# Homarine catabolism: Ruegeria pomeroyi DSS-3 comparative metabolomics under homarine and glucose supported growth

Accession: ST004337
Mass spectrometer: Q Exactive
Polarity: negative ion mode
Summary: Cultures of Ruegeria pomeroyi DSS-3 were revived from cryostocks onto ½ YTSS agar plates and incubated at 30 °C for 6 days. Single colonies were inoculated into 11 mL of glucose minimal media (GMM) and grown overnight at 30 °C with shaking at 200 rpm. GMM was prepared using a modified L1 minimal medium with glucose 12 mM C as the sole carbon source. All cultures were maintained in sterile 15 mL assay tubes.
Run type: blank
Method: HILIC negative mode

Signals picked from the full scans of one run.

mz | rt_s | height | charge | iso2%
339.1998 | 309 | 3.1e4 | - | -
136.0505 | 310 | 3.5e5 | - | -
92.0241 | 310 | 3.2e5 | - | -
131.0352 | 310 | 3.1e5 | - | -
147.0666 | 310 | 3.0e5 | - | -
105.0446 | 310 | 3.0e5 | - | -
150.0663 | 310 | 2.8e5 | - | -
123.0552 | 310 | 2.8e5 | - | -
171.0668 | 310 | 2.7e5 | - | -
66.0085 | 310 | 2.5e5 | - | -
130.0399 | 310 | 2.4e5 | - | -
157.0509 | 310 | 2.4e5 | - | -
175.0616 | 310 | 2.3e5 | - | -
124.0504 | 310 | 2.3e5 | - | -
162.0664 | 310 | 2.1e5 | - | -
159.0667 | 310 | 2.0e5 | - | -
177.0774 | 310 | 1.7e5 | - | -
95.0238 | 310 | 1.7e5 | - | -
202.0728 | 310 | 1.6e5 | - | -
138.0662 | 310 | 1.6e5 | - | -
189.0774 | 310 | 1.5e5 | - | -
90.0085 | 310 | 1.4e5 | - | -
133.0396 | 310 | 1.4e5 | - | -
186.0778 | 310 | 1.4e5 | - | -
161.0458 | 310 | 1.3e5 | - | -
146.0713 | 310 | 1.3e5 | - | -
108.0555 | 310 | 1.3e5 | - | -
149.0458 | 310 | 1.3e5 | - | -
119.0239 | 310 | 1.3e5 | - | -
108.0191 | 310 | 1.3e5 | - | -
111.0551 | 310 | 1.2e5 | - | -
97.0394 | 310 | 1.2e5 | - | -
200.0935 | 310 | 1.1e5 | - | -
111.0188 | 310 | 1.1e5 | - | -
125.0345 | 310 | 1.1e5 | - | -
198.0778 | 310 | 1.1e5 | - | -
144.0557 | 310 | 1.1e5 | - | -
134.0713 | 310 | 1.1e5 | - | -
137.0345 | 310 | 1.1e5 | - | -
121.0395 | 310 | 1.0e5 | - | -
191.0931 | 310 | 1.0e5 | - | -
172.0620 | 310 | 1.0e5 | - | -
93.0082 | 310 | 9.9e4 | - | -
173.0823 | 310 | 9.9e4 | - | -
190.0727 | 310 | 9.9e4 | - | -
135.0553 | 310 | 9.4e4 | - | -
162.0776 | 310 | 8.8e4 | - | -
146.0350 | 310 | 8.8e4 | - | -
96.0554 | 310 | 8.6e4 | - | -
161.0823 | 310 | 8.5e4 | - | -
152.0456 | 310 | 8.5e4 | - | -
116.0242 | 310 | 7.2e4 | - | -
67.0288 | 310 | 7.1e4 | - | -
139.0502 | 310 | 7.1e4 | - | -
140.0454 | 310 | 6.9e4 | - | -
165.0772 | 310 | 6.7e4 | - | -
173.0459 | 310 | 6.6e4 | - | -
113.0344 | 310 | 6.6e4 | - | -
138.0298 | 310 | 6.3e4 | - | -
164.0456 | 310 | 6.1e4 | - | -
127.0501 | 310 | 5.9e4 | - | -
184.0621 | 310 | 5.7e4 | - | -
123.0188 | 310 | 5.4e4 | - | -
89.0132 | 310 | 3.7e4 | - | -
85.9983 | 310 | 3.6e4 | - | -
149.0759 | 310 | 3.1e4 | - | -
164.0343 | 310 | 3.0e4 | - | -
158.0714 | 310 | 3.0e4 | - | -
101.0343 | 310 | 2.9e4 | - | -
61.0164 | 311 | 1.3e5 | - | -
61.0257 | 311 | 4.0e4 | - | -
220.9975 | 311 | 3.7e4 | - | -
156.0557 | 311 | 3.5e4 | - | -
168.0492 | 312 | 6.6e4 | - | -
128.0090 | 312 | 4.2e4 | - | -
118.0035 | 312 | 2.9e4 | - | -
93.0000 | 313 | 4.0e4 | - | -
206.0462 | 314 | 3.1e4 | - | -
241.2170 | 315 | 3.8e4 | - | -
234.9322 | 315 | 3.7e4 | - | -
102.0548 | 317 | 1.3e5 | - | -
239.1398 | 318 | 8.8e4 | - | -
213.0734 | 318 | 7.9e4 | - | -
117.9274 | 318 | 4.7e4 | - | -
272.8833 | 318 | 4.6e4 | - | -
206.1625 | 319 | 3.8e4 | - | -
110.0428 | 319 | 3.8e4 | - | -
366.0346 | 319 | 3.0e4 | - | -
216.9214 | 319 | 3.0e4 | - | -
292.8913 | 320 | 1.5e5 | - | -
141.0196 | 320 | 3.1e4 | - | -
165.0192 | 320 | 3.0e4 | - | -
200.0935 | 321 | 3.6e4 | - | -
265.1573 | 321 | 3.2e4 | - | -
336.8985 | 322 | 4.9e4 | - | -
122.9664 | 322 | 3.0e4 | - | -
112.0140 | 323 | 5.8e4 | - | -
474.2861 | 323 | 3.5e4 | - | -
130.0399 | 324 | 1.9e5 | - | -
133.0508 | 324 | 1.8e5 | - | -
157.0510 | 324 | 1.3e5 | - | -
76.9867 | 324 | 5.8e4 | - | -
107.0368 | 324 | 5.0e4 | - | -
146.0349 | 324 | 4.8e4 | - | -
187.0614 | 324 | 4.8e4 | - | -
202.0728 | 324 | 3.9e4 | - | -
164.0820 | 324 | 3.1e4 | - | -
132.0192 | 324 | 3.1e4 | - | -
61.0036 | 325 | 5.7e4 | - | -
332.8840 | 325 | 4.4e4 | - | -
115.0388 | 325 | 3.7e4 | - | -
312.8989 | 325 | 3.7e4 | - | -
98.0347 | 328 | 3.7e4 | - | -
248.0797 | 329 | 4.5e4 | - | -
76.0109 | 329 | 3.3e4 | - | -
61.0165 | 330 | 1.2e5 | - | -
311.9016 | 330 | 6.0e4 | - | -
156.9955 | 330 | 3.2e4 | - | -
227.3538 | 331 | 4.2e4 | - | -
126.9039 | 331 | 4.0e4 | - | -
411.0896 | 331 | 3.1e4 | - | -
258.9210 | 332 | 5.1e4 | - | -
157.0112 | 332 | 3.2e4 | - | -
370.8686 | 333 | 4.3e4 | - | -
286.9120 | 333 | 3.7e4 | - | -
114.9344 | 333 | 2.9e4 | - | -
61.0174 | 334 | 6.4e4 | - | -
366.0347 | 334 | 3.4e4 | - | -
135.0301 | 334 | 2.9e4 | - | -
93.0082 | 334 | 9.4e4 | - | -
198.0778 | 334 | 8.6e4 | - | -
202.0727 | 334 | 6.6e4 | - | -
149.0458 | 334 | 6.5e4 | - | -
116.0242 | 334 | 6.1e4 | - | -
84.0190 | 334 | 5.3e4 | - | -
161.0455 | 334 | 4.6e4 | - | -
173.0458 | 334 | 4.4e4 | - | -
84.0271 | 334 | 4.0e4 | - | -
171.1017 | 334 | 3.8e4 | - | -
87.0187 | 334 | 3.4e4 | - | -
61.0262 | 335 | 5.1e4 | - | -
116.9273 | 336 | 3.2e5 | - | -
268.9460 | 336 | 5.2e4 | - | -
346.9234 | 336 | 3.8e4 | - | -
95.9829 | 337 | 7.1e4 | - | -
115.0024 | 339 | 3.6e4 | - | -
89.0231 | 340 | 1.5e5 | - | -
339.1999 | 340 | 3.5e4 | - | -
121.0507 | 342 | 2.5e5 | - | -
133.0508 | 342 | 1.8e5 | - | -
135.0665 | 342 | 1.4e5 | - | -
131.0351 | 342 | 1.3e5 | - | -
108.0554 | 342 | 9.3e4 | - | -
161.0823 | 342 | 5.8e4 | - | -
146.0349 | 342 | 5.2e4 | - | -
116.0341 | 342 | 3.6e4 | - | -
370.8686 | 342 | 3.2e4 | - | -
111.0551 | 343 | 1.1e5 | - | -
311.1686 | 343 | 6.7e4 | - | -
150.0297 | 343 | 3.9e4 | - | -
79.9560 | 344 | 5.7e4 | - | -
146.0237 | 346 | 3.5e4 | - | -
195.9051 | 347 | 4.7e4 | - | -
474.2856 | 348 | 4.0e4 | - | -
366.0351 | 348 | 3.2e4 | - | -
66.0084 | 349 | 9.6e4 | - | -
161.0824 | 349 | 4.5e4 | - | -
173.0459 | 349 | 4.3e4 | - | -
161.0454 | 349 | 3.9e4 | - | -
174.0776 | 349 | 3.2e4 | - | -
126.0297 | 349 | 3.0e4 | - | -
132.0192 | 349 | 2.9e4 | - | -
225.0889 | 350 | 3.7e4 | - | -
190.0726 | 350 | 3.6e4 | - | -
133.0589 | 350 | 3.4e4 | - | -
337.3307 | 350 | 2.9e4 | - | -
138.0298 | 350 | 3.3e4 | - | -
78.9176 | 352 | 4.8e4 | - | -
123.0664 | 353 | 3.2e4 | - | -
172.1210 | 354 | 4.8e4 | - | -
191.0566 | 354 | 3.4e4 | - | -
265.1573 | 354 | 3.2e4 | - | -
241.2169 | 354 | 3.0e4 | - | -
90.0085 | 355 | 5.7e4 | - | -
216.0884 | 355 | 4.5e4 | - | -
339.1998 | 355 | 3.3e4 | - | -
157.0112 | 355 | 3.1e4 | - | -
165.0772 | 356 | 3.0e4 | - | -
227.3492 | 358 | 3.5e4 | - | -
136.9356 | 358 | 3.0e4 | - | -
214.0803 | 360 | 7.4e4 | - | -
116.0341 | 360 | 3.3e4 | - | -
95.0681 | 361 | 5.6e4 | - | -
61.0039 | 361 | 3.8e4 | - | -
61.0259 | 361 | 3.4e4 | - | -
474.2861 | 365 | 3.1e4 | - | -
69.0081 | 365 | 7.5e4 | - | -
98.0348 | 365 | 3.9e4 | - | -
140.9852 | 367 | 1.5e5 | - | -
108.0383 | 368 | 3.3e4 | - | -
